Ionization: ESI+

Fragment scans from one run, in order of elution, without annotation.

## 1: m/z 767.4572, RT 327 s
{"peaks": [[767.458,999],[765.437,231],[765.288,53],[764.432,102],[764.390,87],[763.438,44],[751.462,39],[617.380,33],[579.343,71],[571.305,36],[511.343,86],[437.204,38],[367.246,39],[353.227,44],[251.133,45],[231.039,33],[197.078,50],[171.111,37],[168.109,38],[153.098,47],[95.058,37],[80.055,35]]}

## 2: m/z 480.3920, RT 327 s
{"peaks": [[480.393,999],[478.410,250],[478.317,211],[477.313,266],[477.278,172],[460.336,107],[443.311,136],[387.147,104],[351.323,222],[350.317,449],[337.272,170],[325.192,102],[317.314,130],[281.297,146],[200.170,120],[200.104,404],[199.164,120],[194.115,125],[173.135,151],[165.084,110],[137.095,177],[119.088,117]]}

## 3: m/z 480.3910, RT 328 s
{"peaks": [[480.392,999],[478.419,203],[478.356,69],[477.302,76],[387.165,65],[363.216,55],[351.317,205],[350.318,550],[333.205,64],[281.301,134],[259.086,58],[243.140,53],[216.094,55],[200.105,91],[199.165,66],[149.135,57],[143.087,64],[125.095,59],[119.083,58],[113.075,54],[89.060,103],[81.072,59]]}

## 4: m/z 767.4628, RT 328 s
{"peaks": [[767.467,999],[765.426,256],[763.467,52],[751.499,41],[749.417,52],[711.418,44],[705.405,40],[685.421,40],[671.381,48],[589.337,41],[581.371,42],[579.351,47],[457.292,50],[441.241,52],[437.221,81],[353.240,51],[338.121,39],[333.207,48],[319.161,40],[211.096,55],[133.088,42],[113.061,41]]}

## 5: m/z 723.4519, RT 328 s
{"peaks": [[723.448,999],[721.416,262],[721.368,255],[720.457,150],[703.393,85],[601.371,87],[563.349,120],[415.282,114],[399.236,104],[313.213,96],[285.028,81],[245.138,79],[227.127,145],[177.089,104],[175.109,102],[173.119,170],[171.101,120],[165.095,154],[149.131,87],[131.109,108],[126.091,106],[89.061,141]]}

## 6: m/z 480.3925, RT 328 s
{"peaks": [[480.390,999],[478.406,170],[478.323,88],[478.272,83],[477.283,76],[461.304,76],[423.171,51],[409.184,46],[405.152,134],[351.302,80],[350.316,473],[337.275,58],[284.280,48],[238.154,56],[200.101,127],[199.167,59],[189.110,46],[173.137,60],[161.099,66],[149.097,51],[133.099,66],[99.044,74]]}

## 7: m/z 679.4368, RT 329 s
{"peaks": [[677.389,999],[677.311,191],[676.424,382],[676.371,247],[503.334,251],[491.307,271],[410.208,191],[397.216,167],[391.214,179],[387.251,207],[386.711,207],[359.197,215],[333.204,247],[277.179,151],[268.154,179],[248.135,195],[228.200,147],[191.136,167],[184.069,318],[163.108,195],[133.089,227],[116.075,159]]}

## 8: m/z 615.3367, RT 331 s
{"peaks": [[613.376,798],[613.329,999],[595.352,378],[579.348,336],[503.294,369],[447.911,336],[425.261,378],[389.892,344],[365.201,327],[275.164,428],[271.218,369],[249.144,554],[247.952,336],[245.133,386],[227.128,487],[189.110,412],[177.104,672],[173.133,604],[167.113,361],[109.102,361],[107.081,319],[89.063,453]]}

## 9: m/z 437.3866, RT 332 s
{"peaks": [[437.386,999],[435.370,96],[435.317,134],[435.275,87],[422.314,17],[412.166,19],[397.023,17],[395.345,19],[349.163,18],[345.159,16],[343.184,16],[283.151,15],[239.138,26],[227.131,16],[171.122,27],[158.099,38],[157.097,243],[149.096,17],[139.086,72],[126.087,16],[109.063,16],[93.073,26]]}

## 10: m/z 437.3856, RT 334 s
{"peaks": [[437.385,999],[435.370,132],[435.313,91],[435.286,73],[435.230,14],[434.392,16],[419.180,13],[417.257,15],[412.670,14],[325.322,51],[287.195,17],[273.121,13],[251.168,16],[200.156,15],[189.124,13],[177.118,17],[171.113,21],[158.102,27],[157.096,223],[155.083,19],[139.085,17],[111.042,13]]}

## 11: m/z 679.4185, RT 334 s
{"peaks": [[679.420,999],[677.350,174],[677.276,38],[676.390,57],[661.406,26],[565.365,27],[492.322,44],[491.306,97],[453.238,31],[451.235,29],[351.197,27],[334.205,27],[293.143,34],[271.148,27],[245.191,28],[211.138,26],[193.145,27],[191.071,29],[187.119,33],[184.073,70],[153.101,29],[113.059,29]]}

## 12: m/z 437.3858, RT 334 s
{"peaks": [[437.385,999],[435.373,116],[435.319,57],[435.269,67],[419.285,16],[400.247,14],[350.319,14],[326.321,17],[325.328,19],[295.215,15],[281.294,21],[265.185,14],[261.135,22],[240.264,14],[168.097,20],[158.094,17],[157.097,257],[155.112,15],[135.115,17],[127.111,14],[111.077,15],[89.058,15]]}

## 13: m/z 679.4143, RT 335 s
{"peaks": [[679.416,999],[677.443,105],[677.368,489],[676.346,51],[662.413,51],[637.371,54],[547.407,44],[492.306,62],[491.318,95],[477.294,63],[387.263,42],[333.196,62],[317.178,43],[267.131,41],[246.143,46],[227.203,54],[207.142,45],[205.085,43],[184.075,149],[177.111,41],[175.109,51],[131.084,57]]}

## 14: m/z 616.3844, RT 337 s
{"peaks": [[614.370,237],[558.022,244],[540.002,999],[477.982,316],[475.991,571],[455.982,277],[415.982,246],[413.978,259],[393.966,363],[373.961,241],[351.960,284],[331.947,250],[311.950,219],[287.948,300],[285.955,246],[269.934,225],[246.924,359],[245.937,710],[229.917,225],[227.988,219],[133.084,250],[125.095,225]]}

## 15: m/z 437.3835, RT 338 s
{"peaks": [[437.384,999],[435.368,47],[435.333,41],[435.265,35],[421.317,11],[403.147,10],[365.161,10],[352.343,11],[326.323,11],[325.320,55],[245.142,11],[233.187,14],[221.109,10],[200.137,12],[195.195,10],[173.130,14],[157.096,205],[147.117,12],[139.086,31],[137.015,11],[125.093,20],[89.059,11]]}

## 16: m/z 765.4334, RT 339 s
{"peaks": [[765.437,999],[763.496,183],[763.423,459],[762.492,106],[762.411,106],[747.499,84],[745.370,88],[721.424,79],[677.386,95],[642.371,86],[577.341,102],[568.302,86],[447.265,122],[443.199,88],[403.270,79],[370.213,84],[351.225,118],[312.183,90],[251.090,79],[227.127,145],[151.127,79],[133.100,95]]}

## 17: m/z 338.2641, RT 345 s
{"peaks": [[338.264,999],[335.069,500],[282.275,283],[277.221,297],[256.220,432],[236.119,338],[226.144,270],[224.171,270],[223.139,391],[209.134,351],[196.983,310],[177.117,270],[175.114,351],[172.126,419],[156.073,378],[155.089,310],[139.084,270],[136.111,324],[135.116,310],[121.065,270],[113.070,338],[85.065,554]]}

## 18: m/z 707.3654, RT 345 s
{"peaks": [[707.365,999],[705.389,187],[704.501,129],[704.434,109],[703.379,71],[689.477,88],[669.394,141],[630.557,73],[606.445,99],[605.440,80],[587.410,110],[495.275,75],[419.283,70],[325.323,163],[279.162,87],[227.126,92],[193.121,109],[184.070,290],[183.103,68],[171.096,78],[167.078,73],[135.114,75]]}

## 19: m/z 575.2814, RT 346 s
{"peaks": [[575.281,999],[573.442,88],[573.337,199],[573.298,75],[572.318,88],[571.860,78],[555.345,65],[496.395,105],[495.386,170],[461.325,71],[435.218,71],[411.257,69],[335.167,75],[313.273,63],[275.161,69],[227.126,166],[215.175,67],[189.107,75],[165.094,75],[142.939,71],[133.082,107],[125.097,78]]}

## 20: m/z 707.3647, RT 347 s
{"peaks": [[707.360,999],[705.452,102],[705.387,134],[704.409,71],[703.477,77],[588.412,67],[587.410,78],[561.342,75],[523.286,60],[521.352,81],[451.346,61],[417.206,61],[395.246,57],[325.201,53],[259.166,53],[253.064,54],[245.141,61],[227.130,56],[184.074,152],[147.121,54],[131.091,82],[99.047,63]]}

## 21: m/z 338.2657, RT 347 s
{"peaks": [[338.270,999],[336.248,401],[331.226,274],[319.224,235],[303.229,255],[294.245,225],[289.172,284],[284.126,304],[275.200,225],[230.150,362],[195.054,343],[193.158,274],[179.018,255],[159.112,245],[154.980,255],[151.143,304],[135.117,235],[125.002,333],[111.027,225],[109.102,323],[107.086,421],[87.045,323]]}

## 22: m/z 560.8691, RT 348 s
{"peaks": [[559.315,999],[545.371,384],[543.411,307],[541.324,349],[473.295,272],[447.262,279],[419.236,349],[403.235,440],[377.228,496],[363.209,342],[361.203,342],[345.202,342],[275.128,349],[263.164,301],[245.139,321],[221.145,321],[209.143,307],[189.129,301],[168.076,391],[145.109,321],[119.093,279],[111.119,328]]}

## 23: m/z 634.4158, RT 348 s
{"peaks": [[632.426,120],[632.317,62],[631.371,104],[631.294,74],[616.402,164],[556.449,66],[473.368,113],[472.361,432],[456.363,62],[455.354,407],[454.354,999],[436.340,130],[424.338,111],[232.129,63],[211.133,59],[209.128,69],[177.115,97],[172.098,87],[154.085,393],[142.087,74],[124.074,71],[107.084,59]]}

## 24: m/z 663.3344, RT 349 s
{"peaks": [[663.335,999],[661.388,217],[660.408,69],[659.904,81],[652.004,32],[643.424,39],[626.441,36],[544.383,36],[543.395,148],[521.356,37],[503.337,39],[503.313,37],[419.243,42],[362.237,33],[339.208,38],[221.139,31],[187.101,34],[146.924,31],[142.936,31],[135.115,37],[133.083,70],[121.106,32]]}

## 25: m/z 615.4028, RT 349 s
{"peaks": [[613.394,999],[613.326,481],[613.274,377],[612.445,311],[612.381,296],[600.353,377],[596.410,326],[595.366,296],[577.126,274],[468.269,266],[454.353,466],[331.954,289],[331.223,333],[234.188,363],[228.065,266],[227.136,289],[221.151,481],[201.156,281],[139.113,422],[133.067,259],[111.074,274],[109.065,289]]}

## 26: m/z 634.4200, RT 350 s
{"peaks": [[632.423,67],[631.411,106],[631.375,100],[631.328,61],[617.413,38],[616.403,58],[474.376,48],[473.362,81],[472.364,245],[456.359,44],[455.353,278],[454.353,999],[437.342,48],[436.337,77],[319.239,37],[293.205,40],[172.095,76],[165.126,46],[155.095,40],[154.086,200],[142.085,161],[125.095,46]]}

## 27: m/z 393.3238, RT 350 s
{"peaks": [[393.324,999],[391.319,40],[391.237,53],[383.772,38],[350.297,56],[349.294,113],[313.047,44],[277.015,35],[233.233,39],[231.069,61],[187.101,36],[177.114,64],[174.055,34],[157.103,43],[153.018,44],[147.120,44],[131.083,71],[123.081,55],[119.089,35],[113.073,36],[107.084,38],[91.053,40]]}

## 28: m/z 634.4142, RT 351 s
{"peaks": [[632.415,133],[632.380,75],[631.408,97],[631.379,101],[631.341,105],[617.394,76],[616.408,157],[539.447,66],[535.313,64],[473.373,70],[472.365,369],[456.362,93],[455.358,380],[454.353,999],[436.345,186],[424.347,89],[393.261,59],[255.153,66],[177.109,87],[172.104,87],[154.086,553],[142.087,73]]}

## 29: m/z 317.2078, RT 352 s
{"peaks": [[317.205,999],[302.182,79],[297.291,66],[292.976,112],[270.125,89],[265.083,66],[263.127,69],[255.212,66],[254.247,145],[248.082,108],[239.235,62],[233.191,72],[227.183,92],[161.133,72],[151.113,85],[144.104,69],[132.067,72],[127.040,99],[113.094,99],[106.081,82],[105.069,115],[81.068,82]]}

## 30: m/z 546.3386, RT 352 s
{"peaks": [[546.339,999],[544.369,44],[544.319,64],[544.269,35],[543.321,154],[529.377,53],[529.353,46],[487.314,35],[461.295,37],[415.225,73],[403.239,41],[399.195,45],[397.221,48],[369.230,67],[357.238,41],[307.266,223],[276.149,34],[219.122,35],[177.111,56],[171.098,37],[167.110,37],[89.059,71]]}

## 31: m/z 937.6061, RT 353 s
{"peaks": [[937.607,999],[935.582,24],[935.504,12],[934.643,17],[934.535,17],[933.646,39],[930.036,11],[926.564,15],[837.446,13],[823.502,18],[733.434,11],[711.372,18],[641.402,12],[640.347,12],[639.344,16],[599.112,23],[426.210,11],[393.324,19],[326.328,26],[325.320,76],[307.259,47],[245.068,12]]}

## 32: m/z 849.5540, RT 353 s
{"peaks": [[849.554,999],[847.536,21],[847.469,15],[847.431,14],[846.605,21],[846.565,23],[846.539,20],[845.596,17],[845.519,17],[735.447,13],[663.348,10],[623.348,12],[521.342,9],[490.790,11],[489.350,14],[477.277,11],[397.182,10],[325.322,122],[308.261,11],[307.263,24],[184.073,57],[147.115,11]]}

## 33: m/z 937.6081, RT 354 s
{"peaks": [[937.606,999],[935.489,31],[934.731,14],[934.663,17],[934.568,22],[933.651,54],[933.534,15],[840.564,15],[823.495,11],[640.364,13],[639.365,10],[633.334,13],[611.315,14],[599.121,18],[596.294,15],[326.325,23],[325.318,58],[308.265,22],[307.261,19],[291.160,14],[276.146,11],[263.085,10]]}

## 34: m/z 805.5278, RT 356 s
{"peaks": [[805.529,999],[803.600,22],[803.551,24],[803.466,43],[802.576,21],[802.491,24],[801.993,18],[691.417,21],[622.895,17],[561.338,17],[512.331,25],[435.223,16],[433.189,26],[421.325,19],[421.245,22],[415.188,22],[326.321,38],[325.320,75],[307.262,25],[303.199,20],[133.090,16],[97.102,18]]}

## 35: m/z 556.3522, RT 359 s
{"peaks": [[556.351,999],[554.665,31],[554.425,24],[554.351,55],[553.868,65],[553.343,64],[537.344,59],[461.267,45],[338.242,22],[276.160,42],[254.145,25],[245.139,27],[243.157,22],[221.140,66],[210.116,20],[177.112,107],[155.102,41],[133.084,132],[124.080,20],[99.118,22],[89.060,95],[85.100,20]]}

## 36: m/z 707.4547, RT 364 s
{"peaks": [[707.455,999],[705.917,9],[705.469,35],[705.381,14],[704.505,9],[704.394,5],[703.498,6],[691.456,12],[521.309,8],[507.294,8],[463.302,5],[435.328,5],[401.220,5],[331.208,5],[249.143,5],[227.197,8],[227.128,11],[184.073,11],[177.108,10],[139.075,5],[133.081,13],[89.058,7]]}

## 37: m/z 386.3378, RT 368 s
{"peaks": [[386.337,478],[370.316,53],[369.311,86],[344.333,178],[343.331,893],[327.315,41],[326.303,225],[284.291,41],[283.282,97],[282.280,999],[148.110,78],[131.080,507],[114.055,43],[113.069,69]]}

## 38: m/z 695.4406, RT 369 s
{"peaks": [[695.436,999],[693.473,501],[693.408,42],[692.965,173],[692.424,30],[684.954,20],[684.447,22],[675.473,17],[662.431,18],[574.027,18],[243.152,20],[221.139,47],[203.100,16],[199.127,32],[178.116,20],[177.114,53],[133.083,86],[127.150,17],[117.091,19],[89.059,60],[85.100,18]]}

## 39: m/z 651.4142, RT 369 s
{"peaks": [[651.411,999],[649.445,332],[649.053,14],[648.933,113],[648.394,56],[640.917,26],[640.416,37],[345.241,15],[333.189,17],[298.165,14],[290.725,14],[254.143,14],[232.130,29],[221.138,33],[210.117,23],[199.126,25],[177.112,61],[155.098,26],[133.085,71],[102.068,15],[89.061,43],[85.103,19]]}

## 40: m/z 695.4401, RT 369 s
{"peaks": [[695.436,999],[693.469,335],[693.368,16],[692.957,142],[692.443,35],[684.943,17],[684.447,25],[507.298,16],[375.199,16],[369.232,16],[287.175,16],[254.140,21],[243.153,15],[221.136,34],[177.111,49],[166.091,19],[151.115,23],[144.077,14],[133.087,64],[127.148,15],[89.060,50],[87.044,15]]}

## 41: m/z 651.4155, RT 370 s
{"peaks": [[651.410,999],[649.522,11],[649.443,257],[648.931,102],[648.403,33],[640.920,11],[640.412,11],[353.215,11],[309.186,10],[265.169,30],[243.150,16],[221.139,41],[210.115,18],[184.074,29],[177.110,56],[155.100,11],[133.085,66],[113.131,16],[99.115,14],[89.060,58],[87.042,22],[85.100,22]]}

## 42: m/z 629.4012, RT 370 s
{"peaks": [[629.398,999],[627.422,74],[626.921,119],[626.388,58],[619.407,16],[283.179,11],[279.199,16],[265.166,24],[243.151,40],[221.137,46],[199.126,31],[177.113,57],[166.089,14],[159.115,13],[155.098,23],[133.085,96],[117.089,13],[102.068,16],[100.121,12],[99.115,22],[89.059,66],[87.045,14]]}

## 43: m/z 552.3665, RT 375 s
{"peaks": [[549.825,182],[549.340,233],[465.241,275],[461.767,228],[461.258,182],[375.200,230],[333.184,207],[276.155,196],[254.136,175],[232.126,379],[221.138,366],[210.114,340],[199.096,254],[188.104,739],[177.110,742],[166.090,610],[155.097,256],[144.075,305],[133.085,905],[113.131,242],[89.059,999],[85.099,398]]}

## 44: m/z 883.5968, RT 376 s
{"peaks": [[883.597,999],[881.583,31],[881.503,6],[880.648,20],[879.650,23],[495.386,5],[393.309,5],[371.328,8],[353.322,6],[151.107,5],[133.083,9]]}

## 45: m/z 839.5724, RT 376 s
{"peaks": [[839.569,999],[837.556,40],[836.633,11],[835.619,14],[818.591,5],[497.377,7],[472.312,5],[393.310,7],[259.156,5],[133.087,9],[89.062,6]]}

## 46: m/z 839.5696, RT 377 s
{"peaks": [[839.570,999],[837.630,6],[837.556,47],[837.477,6],[836.627,12],[835.624,12],[393.309,6],[133.085,7]]}

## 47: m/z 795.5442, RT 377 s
{"peaks": [[795.544,999],[793.526,40],[793.470,10],[792.602,11],[792.551,6],[792.506,6],[791.587,10],[791.478,7],[371.322,6],[133.086,10]]}

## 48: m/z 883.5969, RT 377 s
{"peaks": [[883.597,999],[881.654,7],[881.576,14],[880.647,14],[879.644,13],[879.594,10],[133.086,8],[89.059,6]]}

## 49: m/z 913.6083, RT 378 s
{"peaks": [[913.606,999],[911.676,7],[911.492,7],[910.652,11],[909.659,25],[133.096,7],[89.057,6]]}

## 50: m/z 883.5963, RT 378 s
{"peaks": [[883.597,999],[881.653,5],[881.582,17],[881.537,6],[880.644,11],[879.652,20],[879.585,9],[407.335,7]]}

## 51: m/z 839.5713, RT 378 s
{"peaks": [[839.570,999],[837.647,6],[837.552,24],[836.628,10],[835.615,11],[835.461,5]]}

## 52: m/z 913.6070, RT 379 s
{"peaks": [[913.606,999],[911.665,8],[911.522,6],[910.649,8],[910.535,7],[909.658,21],[169.193,8],[133.084,13],[89.063,6]]}

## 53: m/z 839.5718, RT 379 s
{"peaks": [[839.570,999],[837.555,8],[836.616,9],[835.623,14]]}

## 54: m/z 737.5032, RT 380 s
{"peaks": [[737.502,999]]}

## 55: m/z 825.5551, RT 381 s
{"peaks": [[825.555,999],[821.602,14]]}

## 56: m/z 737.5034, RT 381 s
{"peaks": [[737.503,999]]}

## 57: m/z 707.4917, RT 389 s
{"peaks": [[707.492,999]]}

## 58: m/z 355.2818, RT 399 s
{"peaks": [[355.283,466],[353.353,999]]}

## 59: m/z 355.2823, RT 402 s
{"peaks": [[355.283,860],[353.352,999],[309.326,35]]}

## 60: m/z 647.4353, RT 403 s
{"peaks": [[647.433,999],[645.396,42],[645.351,19],[644.486,17],[644.454,24],[628.195,22],[585.421,26],[439.361,24],[392.293,19],[391.289,39],[333.173,25],[313.271,22],[283.285,23],[283.144,27],[278.145,20],[270.314,33],[227.142,17],[225.096,23],[215.175,19],[208.136,17],[133.086,38],[89.056,22]]}

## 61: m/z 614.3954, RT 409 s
{"peaks": [[614.392,999],[612.412,72],[611.931,46],[611.881,59],[611.384,76],[603.405,36],[597.433,29],[540.401,24],[427.317,33],[306.282,32],[285.279,34],[257.189,24],[221.125,30],[219.134,38],[214.137,29],[177.115,26],[155.099,26],[137.133,28],[133.086,46],[109.102,24],[89.062,37],[85.101,44]]}

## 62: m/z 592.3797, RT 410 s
{"peaks": [[592.378,999],[590.525,19],[590.428,170],[590.400,107],[589.899,34],[589.873,25],[589.426,339],[589.395,264],[589.323,18],[581.893,49],[494.310,18],[377.218,21],[282.278,17],[281.295,17],[254.142,44],[221.141,35],[199.126,31],[177.113,18],[151.113,21],[133.084,19],[127.035,17],[89.060,30]]}

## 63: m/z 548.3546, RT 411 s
{"peaks": [[548.353,999],[546.406,69],[546.371,65],[545.860,52],[545.401,178],[545.360,140],[537.356,16],[439.256,34],[393.350,18],[254.140,17],[249.171,14],[232.133,15],[221.136,28],[210.119,17],[199.129,26],[177.112,43],[155.099,14],[133.087,32],[130.099,18],[113.131,22],[111.117,20],[89.057,19]]}
